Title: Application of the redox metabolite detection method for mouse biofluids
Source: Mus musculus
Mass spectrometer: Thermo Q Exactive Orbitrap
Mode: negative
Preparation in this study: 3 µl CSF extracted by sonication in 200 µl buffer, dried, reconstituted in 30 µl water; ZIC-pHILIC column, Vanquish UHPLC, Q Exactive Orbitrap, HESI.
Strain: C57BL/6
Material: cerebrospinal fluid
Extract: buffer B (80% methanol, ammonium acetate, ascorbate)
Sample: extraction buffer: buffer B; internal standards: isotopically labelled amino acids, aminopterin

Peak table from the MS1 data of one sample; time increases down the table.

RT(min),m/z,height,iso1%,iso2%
6.19,209.969,3.0e4,-,-
6.19,190.036,2.8e4,-,-
6.19,153.031,2.7e4,-,-
6.19,265.163,2.5e4,-,-
6.19,191.108,2.4e4,-,-
6.19,74.994,1.8e4,-,-
6.19,370.967,1.7e4,-,-
6.19,182.989,1.7e4,-,-
6.21,398.043,3.3e4,-,-
6.22,83.014,1.2e5,-,-
6.22,203.083,9.1e4,-,-
6.22,144.030,6.2e4,-,-
6.22,332.063,2.4e4,-,-
6.22,190.032,2.4e4,-,-
6.22,94.978,2.1e4,-,-
6.22,163.025,2.0e4,-,-
6.24,106.981,4.7e4,-,-
6.24,92.025,3.2e4,-,-
6.24,165.997,2.6e4,-,-
6.24,545.019,2.5e4,-,-
6.24,331.078,2.2e4,-,-
6.24,79.957,1.9e4,-,-
6.24,342.980,1.9e4,-,-
6.24,149.989,1.8e4,-,-
6.26,419.021,5.6e4,-,-
6.27,143.035,7.9e4,-,-
6.27,98.001,5.2e4,-,-
6.27,119.035,5.1e4,-,-
6.27,271.007,4.8e4,-,-
6.27,187.039,4.0e4,-,-
6.27,159.066,2.6e4,-,-
6.27,122.976,2.5e4,-,-
6.27,172.025,2.5e4,-,-
6.27,256.965,2.0e4,-,-
6.27,233.030,1.8e4,-,-
6.28,324.953,2.6e4,-,-
6.29,141.019,9.0e4,-,-
6.29,272.972,7.1e4,-,-
6.29,250.020,5.1e4,-,-
6.29,265.002,5.0e4,-,-
6.29,126.996,4.8e4,-,-
6.29,93.019,3.7e4,-,-
6.29,186.956,2.8e4,-,-
6.29,253.047,2.7e4,-,-
6.29,607.054,2.6e4,-,-
6.29,96.970,2.2e4,-,-
6.29,236.096,2.1e4,-,-
6.29,413.013,1.9e4,-,-
6.29,194.940,1.9e4,-,-
6.29,160.033,1.8e4,-,-
6.29,166.066,1.8e4,-,-
6.31,262.978,5.2e4,-,-
6.32,187.018,1.0e5,-,-
6.32,157.014,9.9e4,-,-
6.32,201.088,4.1e4,-,-
6.32,230.952,4.0e4,-,-
6.32,125.900,3.4e4,-,-
6.32,155.071,2.9e4,-,-
6.32,173.082,2.8e4,-,-
6.32,396.031,2.4e4,-,-
6.32,250.057,2.3e4,-,-
6.32,166.023,2.3e4,-,-
6.32,227.129,2.1e4,-,-
6.32,167.038,2.0e4,-,-
6.32,275.168,1.8e4,-,-
6.34,298.943,4.9e4,-,-
6.34,189.040,9.5e4,-,-
6.34,272.002,4.9e4,-,-
6.34,288.992,4.3e4,-,-
6.34,142.015,3.0e4,-,-
6.34,252.938,2.7e4,-,-
6.34,116.935,2.6e4,-,-
6.34,122.036,2.6e4,-,-
6.34,187.092,2.3e4,-,-
6.34,83.025,2.2e4,-,-
6.34,141.056,2.1e4,-,-
6.34,221.155,2.1e4,-,-
6.34,125.036,2.0e4,-,-
6.34,268.236,1.8e4,-,-
6.34,186.041,1.7e4,-,-
6.37,146.046,8.1e4,-,-
6.37,96.009,2.8e4,-,-
6.37,130.051,2.0e4,-,-
6.37,180.989,1.8e4,-,-
6.39,261.025,3.2e4,-,-
6.39,125.061,2.1e4,-,-
6.39,144.975,1.9e4,-,-
6.39,102.020,1.8e4,-,-
6.39,192.051,1.8e4,-,-
6.39,105.056,1.7e4,-,-
6.42,169.087,4.0e4,-,-
6.42,121.041,2.7e4,-,-
6.44,163.025,2.7e4,-,-
6.44,157.051,2.7e4,-,-
6.44,134.973,2.0e4,-,-
6.44,112.999,1.9e4,-,-
6.47,254.015,8.5e4,-,-
6.47,298.943,3.8e4,-,-
6.47,107.934,2.5e4,-,-
6.47,146.966,2.1e4,-,-
